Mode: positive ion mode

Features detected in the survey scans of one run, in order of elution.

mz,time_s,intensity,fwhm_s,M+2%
711.473,854,3.9e1,6,-
526.424,854,1.1e1,4,-
223.997,854,2.7e1,5,-
896.420,854,2.0e1,8,-
604.581,854,8.1e0,4,-
145.960,855,2.7e1,7,-
158.968,855,1.7e1,4,-
594.592,855,1.4e1,4,-
245.889,856,2.3e1,13,-
165.992,856,2.1e1,14,-
841.508,856,1.3e1,6,-
113.969,857,1.7e1,12,-
337.282,857,1.1e1,5,-
494.471,857,9.2e0,4,-
408.371,857,8.1e0,5,-
263.241,857,2.1e1,6,-
550.426,857,1.2e1,3,-
839.505,858,2.8e1,8,-
856.539,858,1.4e1,5,-
355.279,858,1.4e1,4,-
614.488,858,1.1e1,4,-
673.445,858,8.1e0,4,-
633.427,858,3.6e1,4,-
158.973,858,2.1e1,5,-
616.432,858,2.1e1,5,-
100.961,858,1.4e1,8,-
617.415,859,2.2e1,4,-
594.607,859,1.2e1,3,-
337.287,859,1.1e1,5,-
590.563,859,9.1e0,6,-
182.193,859,8.7e0,3,-
896.431,860,1.2e1,3,-
141.000,860,4.6e1,24,-
241.891,860,2.4e1,4,-
178.993,860,9.1e0,3,-
142.993,861,2.4e1,6,-
141.963,862,2.6e1,4,-
452.415,862,1.6e1,5,-
464.424,862,1.0e1,4,-
492.458,862,1.0e1,4,-
